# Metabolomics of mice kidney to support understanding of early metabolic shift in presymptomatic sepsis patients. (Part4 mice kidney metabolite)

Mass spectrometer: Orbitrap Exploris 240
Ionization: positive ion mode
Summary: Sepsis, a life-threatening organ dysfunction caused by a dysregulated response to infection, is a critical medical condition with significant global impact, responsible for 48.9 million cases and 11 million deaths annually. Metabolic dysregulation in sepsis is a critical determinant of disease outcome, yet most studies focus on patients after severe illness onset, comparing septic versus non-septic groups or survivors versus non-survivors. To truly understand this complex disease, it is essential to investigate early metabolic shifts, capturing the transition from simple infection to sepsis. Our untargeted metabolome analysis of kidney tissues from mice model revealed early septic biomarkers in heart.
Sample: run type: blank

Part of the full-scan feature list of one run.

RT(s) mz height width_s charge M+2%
853 133.960 6.6e4 10 - -
854 422.311 7.6e4 15 - -
854 394.352 7.3e4 42 - -
854 85.101 7.0e4 15 - -
854 361.222 7.0e4 28 - -
854 185.154 7.0e4 24 - -
854 177.112 6.9e4 7 - -
854 359.243 6.9e4 13 - -
854 684.204 6.5e4 9 - -
854 135.102 6.2e4 12 - -
854 513.417 6.1e4 10 - -
854 278.246 5.9e4 13 - -
854 335.279 5.9e4 7 - -
854 514.789 5.6e4 4 - -
854 318.264 5.4e4 5 - -
854 244.227 5.1e4 6 - -
854 632.277 2.8e5 45 - -
854 347.125 6.8e4 14 - -
854 190.988 5.5e4 6 - -
855 517.779 7.3e4 36 - -
855 268.227 6.3e4 14 - -
855 230.890 5.6e4 7 - -
856 323.916 8.5e4 135 - -
856 452.395 7.2e4 7 - -
856 350.327 6.0e4 15 - -
856 197.154 7.6e4 128 - -
856 420.319 7.3e4 38 - -
856 532.711 5.9e4 7 - -
856 230.183 5.8e4 13 - -
856 89.964 5.5e4 16 - -
856 319.284 5.0e4 6 - -
857 225.185 8.3e4 5 - -
857 246.178 7.1e4 3 - -
857 187.096 6.7e4 37 - -
857 279.232 6.1e4 12 - -
857 237.148 5.3e4 9 - -
857 670.233 2.8e5 43 - -
857 496.421 6.6e4 5 - -
857 114.055 6.4e4 12 - -
858 198.185 8.9e4 74 - -
858 348.311 6.3e4 8 - -
859 549.456 7.9e4 20 - -
859 153.127 7.7e4 22 - -
859 469.329 7.5e4 28 - -
859 183.174 6.8e4 45 - -
859 237.221 5.8e4 9 - -
859 649.304 3.4e5 45 - -
860 483.816 5.1e5 3 - -
860 507.794 2.8e5 3 - -
860 87.077 2.4e5 28 - -
860 359.243 9.5e4 25 - -
860 760.464 8.6e4 32 - -
860 653.407 8.3e4 5 - -
860 181.987 7.8e4 7 - -
860 601.375 6.5e4 13 - -
860 168.102 6.4e4 5 - -
860 177.956 5.9e4 18 - -
860 595.372 5.0e4 7 - -
861 671.236 9.7e4 38 - -
861 331.889 6.4e4 12 - -
861 380.337 6.0e4 5 - -
861 615.455 5.4e4 9 - -
861 650.307 9.8e4 53 - -
861 380.301 6.6e4 6 - -
861 337.932 4.9e4 6 - -
862 131.070 7.1e4 8 - -
862 365.303 7.1e4 109 - -
862 152.969 6.6e4 6 - -
863 457.329 8.3e4 10 - -
863 237.185 7.8e4 56 - -
863 512.416 8.3e4 65 - -
863 313.178 8.0e4 47 - -
863 565.855 7.3e4 7 - -
863 193.159 7.1e4 18 - -
863 230.890 5.6e4 7 - -
863 267.268 5.6e4 8 - -
863 631.393 5.4e4 3 - -
864 425.340 1.0e5 20 - -
864 371.226 9.7e4 14 - -
864 172.170 8.0e4 105 - -
864 117.018 7.1e4 5 - -
864 573.358 6.3e4 7 - -
864 106.086 5.5e4 7 - -
865 363.251 7.9e4 3 - -
865 88.022 6.8e4 30 - -
865 213.160 6.8e4 6 - -
865 127.075 6.7e4 40 - -
865 202.144 6.4e4 9 - -
865 135.969 6.3e4 5 - -
865 215.126 6.3e4 15 - -
865 332.290 5.2e4 11 - -
865 229.143 8.9e4 28 - -
865 341.269 7.8e4 4 - -
865 407.186 7.7e4 11 - -
865 553.116 6.5e4 8 - -
865 144.102 6.4e4 26 - -
865 207.174 6.3e4 26 - -
865 343.296 6.2e4 9 - -
865 563.467 6.0e4 5 - -
866 475.173 8.9e4 14 - -
